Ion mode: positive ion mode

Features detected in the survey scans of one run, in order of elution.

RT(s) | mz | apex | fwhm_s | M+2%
317 | 594.049 | 1.4e1 | 5 | -
318 | 1530.289 | 4.2e1 | 4 | 73
318 | 509.127 | 1.7e1 | 7 | -
318 | 593.058 | 4.1e1 | 3 | -
318 | 525.118 | 4.0e1 | 5 | -
318 | 171.993 | 2.2e1 | 11 | -
319 | 829.187 | 3.2e1 | 5 | -
321 | 111.982 | 2.3e1 | 5 | -
321 | 266.057 | 2.2e1 | 4 | -
321 | 801.215 | 1.8e1 | 4 | -
321 | 159.966 | 1.7e1 | 14 | -
323 | 112.956 | 1.9e1 | 6 | -
323 | 139.991 | 1.7e1 | 4 | -
324 | 520.232 | 3.0e1 | 10 | -
324 | 835.252 | 2.4e1 | 5 | -
324 | 143.956 | 1.2e1 | 3 | -
325 | 154.995 | 1.8e1 | 4 | -
325 | 159.970 | 1.5e1 | 4 | -
325 | 112.015 | 3.3e1 | 8 | -
327 | 115.965 | 2.1e1 | 9 | -
327 | 139.988 | 1.4e1 | 4 | -
328 | 141.959 | 6.0e1 | 17 | -
328 | 685.182 | 2.2e1 | 5 | -
329 | 111.981 | 2.9e1 | 8 | -
329 | 175.147 | 3.5e1 | 4 | -
330 | 114.965 | 1.3e1 | 5 | -
330 | 744.212 | 6.8e1 | 4 | -
331 | 746.203 | 5.8e1 | 4 | -
331 | 145.933 | 1.6e1 | 4 | -
331 | 331.085 | 5.1e1 | 4 | -
331 | 791.155 | 1.3e1 | 3 | -
332 | 516.145 | 4.8e1 | 4 | -
333 | 186.955 | 5.2e1 | 7 | -
333 | 115.967 | 2.0e1 | 5 | -
333 | 176.972 | 1.3e1 | 4 | -
333 | 143.961 | 1.3e1 | 4 | -
334 | 715.181 | 5.5e1 | 5 | -
334 | 156.966 | 1.5e1 | 2 | -
334 | 111.519 | 1.3e1 | 3 | -
335 | 169.981 | 2.6e1 | 4 | -
336 | 186.957 | 6.1e1 | 19 | -
336 | 112.961 | 2.3e1 | 10 | -
336 | 145.927 | 2.0e1 | 7 | -
336 | 154.993 | 2.0e1 | 6 | -
337 | 149.951 | 1.4e1 | 3 | -
338 | 117.936 | 1.4e1 | 6 | -
341 | 567.167 | 5.5e1 | 4 | -
341 | 110.016 | 2.3e1 | 10 | -
341 | 115.966 | 1.8e1 | 5 | -
342 | 493.126 | 3.1e1 | 8 | -
342 | 159.964 | 2.2e1 | 9 | -
343 | 241.878 | 1.6e1 | 7 | -
345 | 112.958 | 2.3e1 | 6 | -
345 | 258.883 | 1.2e1 | 4 | -
346 | 241.887 | 1.3e1 | 8 | -
347 | 141.959 | 5.7e1 | 13 | -
347 | 213.148 | 4.1e1 | 4 | -
347 | 145.932 | 2.0e1 | 4 | -
348 | 331.080 | 2.1e1 | 6 | -
348 | 143.961 | 1.6e1 | 5 | -
348 | 184.994 | 1.2e1 | 6 | -
349 | 111.982 | 3.3e1 | 31 | -
350 | 100.506 | 1.8e1 | 5 | -
350 | 759.225 | 1.7e1 | 4 | -
352 | 227.023 | 3.5e1 | 3 | -
352 | 154.990 | 2.2e1 | 8 | -
352 | 165.024 | 1.7e1 | 4 | -
352 | 145.927 | 1.7e1 | 6 | -
352 | 149.953 | 1.5e1 | 5 | -
353 | 182.978 | 2.0e1 | 4 | -
353 | 171.155 | 1.6e1 | 4 | -
354 | 237.955 | 6.9e1 | 5 | -
354 | 250.986 | 2.3e1 | 4 | -
354 | 233.982 | 3.3e1 | 4 | -
354 | 121.027 | 2.5e1 | 5 | -
355 | 241.881 | 1.5e1 | 4 | -
358 | 745.185 | 1.7e1 | 3 | -
358 | 156.967 | 1.4e1 | 4 | -
359 | 687.186 | 2.2e1 | 4 | -
359 | 114.971 | 2.1e1 | 6 | -
359 | 159.964 | 1.6e1 | 9 | -
359 | 169.976 | 2.6e1 | 5 | -
359 | 154.993 | 2.1e1 | 5 | -
360 | 112.960 | 1.8e1 | 4 | -
360 | 258.891 | 1.4e1 | 7 | -
361 | 186.955 | 6.5e1 | 11 | -
361 | 110.018 | 2.8e1 | 30 | -
361 | 115.964 | 2.5e1 | 43 | -
363 | 699.190 | 3.9e1 | 5 | -
363 | 775.204 | 3.2e1 | 4 | -
363 | 353.082 | 2.0e1 | 4 | -
363 | 145.927 | 1.5e1 | 5 | -
364 | 331.084 | 2.2e1 | 5 | -
364 | 258.883 | 1.4e1 | 3 | -
364 | 149.953 | 1.4e1 | 7 | -
365 | 112.015 | 3.7e1 | 35 | -
365 | 100.507 | 2.6e1 | 5 | -
366 | 169.978 | 2.4e1 | 7 | -
366 | 691.204 | 1.5e1 | 3 | -
367 | 186.959 | 6.1e1 | 5 | -
367 | 112.955 | 1.3e1 | 7 | -
368 | 141.957 | 5.1e1 | 7 | -
368 | 156.968 | 2.3e1 | 5 | -
369 | 112.013 | 3.5e1 | 10 | -
370 | 112.961 | 2.0e1 | 9 | -
371 | 186.954 | 5.7e1 | 4 | -
371 | 156.961 | 1.8e1 | 3 | -
371 | 241.884 | 1.7e1 | 6 | -
371 | 169.974 | 3.4e1 | 5 | -
372 | 126.957 | 1.3e1 | 7 | -
373 | 186.959 | 5.7e1 | 5 | -
373 | 115.962 | 1.8e1 | 7 | -
374 | 557.165 | 4.8e1 | 4 | -
374 | 100.510 | 2.1e1 | 3 | -
375 | 145.930 | 2.3e1 | 3 | -
375 | 171.990 | 2.2e1 | 3 | -
375 | 143.957 | 1.5e1 | 5 | -
376 | 184.979 | 1.7e1 | 5 | -
376 | 149.956 | 1.4e1 | 8 | -
376 | 689.198 | 4.3e1 | 4 | -
377 | 111.518 | 1.3e1 | 5 | -
378 | 209.156 | 1.5e1 | 4 | -
379 | 399.195 | 4.9e1 | 4 | -
379 | 179.140 | 3.9e1 | 5 | -
379 | 714.286 | 3.2e1 | 4 | -
379 | 161.133 | 2.5e1 | 5 | -
379 | 197.154 | 1.9e1 | 4 | -
379 | 158.003 | 1.8e1 | 7 | -
379 | 184.983 | 1.5e1 | 5 | -
379 | 301.253 | 4.5e1 | 4 | -
379 | 431.137 | 4.3e1 | 3 | -
379 | 117.931 | 1.5e1 | 4 | -
379 | 643.362 | 1.4e1 | 3 | -
380 | 257.221 | 1.9e1 | 4 | -
381 | 100.507 | 3.0e1 | 10 | -
382 | 478.149 | 3.5e1 | 3 | -
382 | 114.970 | 1.7e1 | 14 | -
383 | 442.266 | 2.9e1 | 4 | -
383 | 743.182 | 2.0e1 | 4 | -
384 | 778.234 | 5.8e1 | 4 | -
384 | 547.280 | 5.2e1 | 3 | -
384 | 177.055 | 3.2e1 | 4 | -
384 | 833.160 | 2.7e1 | 3 | -
384 | 817.185 | 2.0e1 | 4 | -
384 | 115.967 | 2.4e1 | 9 | -
384 | 760.227 | 1.8e1 | 3 | -
384 | 417.580 | 1.5e1 | 4 | -
385 | 159.962 | 2.3e1 | 6 | -
385 | 199.988 | 1.4e1 | 5 | -
385 | 186.955 | 5.9e1 | 11 | -
386 | 659.123 | 1.4e1 | 5 | -
386 | 303.888 | 1.3e1 | 7 | -
386 | 156.967 | 1.9e1 | 7 | -
387 | 112.016 | 3.8e1 | 18 | -
388 | 729.204 | 5.6e1 | 5 | -
388 | 114.966 | 1.3e1 | 4 | -
390 | 154.988 | 2.2e1 | 10 | -
390 | 110.017 | 2.4e1 | 20 | -
391 | 169.973 | 2.7e1 | 5 | -
391 | 139.986 | 1.8e1 | 11 | -
392 | 114.970 | 1.7e1 | 11 | -
392 | 111.517 | 1.2e1 | 3 | -
392 | 258.891 | 1.3e1 | 5 | -
393 | 112.013 | 4.1e1 | 4 | -
393 | 143.959 | 1.8e1 | 7 | -
394 | 186.955 | 7.0e1 | 6 | -
395 | 111.985 | 3.3e1 | 6 | -
395 | 115.963 | 2.6e1 | 19 | -
396 | 550.305 | 2.1e1 | 4 | -
396 | 169.980 | 2.9e1 | 12 | -
396 | 729.360 | 1.3e1 | 3 | -
397 | 567.310 | 3.3e1 | 4 | -
397 | 315.228 | 3.3e1 | 4 | -
397 | 100.509 | 2.3e1 | 9 | -
398 | 156.968 | 2.5e1 | 4 | -
400 | 141.959 | 6.9e1 | 53 | -
400 | 186.957 | 6.0e1 | 5 | -
400 | 115.968 | 2.7e1 | 4 | -
401 | 111.982 | 3.3e1 | 10 | -
402 | 143.961 | 1.6e1 | 4 | -
402 | 169.975 | 2.6e1 | 10 | -
404 | 139.983 | 2.1e1 | 6 | -
406 | 114.969 | 2.5e1 | 3 | -
406 | 171.993 | 2.2e1 | 4 | -
406 | 126.961 | 1.3e1 | 6 | -
406 | 149.951 | 1.2e1 | 8 | -
407 | 100.507 | 2.6e1 | 10 | -
407 | 112.955 | 1.6e1 | 3 | -
408 | 285.169 | 1.3e1 | 4 | -
409 | 112.960 | 2.3e1 | 4 | -
409 | 285.169 | 1.3e1 | 4 | -
409 | 114.976 | 1.9e1 | 3 | -
413 | 169.979 | 3.0e1 | 12 | -
414 | 139.987 | 2.0e1 | 12 | -
415 | 143.959 | 1.9e1 | 8 | -
416 | 156.966 | 1.6e1 | 5 | -
416 | 117.960 | 1.7e1 | 8 | -
416 | 111.521 | 1.7e1 | 13 | -
417 | 114.969 | 1.9e1 | 15 | -
417 | 112.016 | 4.1e1 | 28 | -
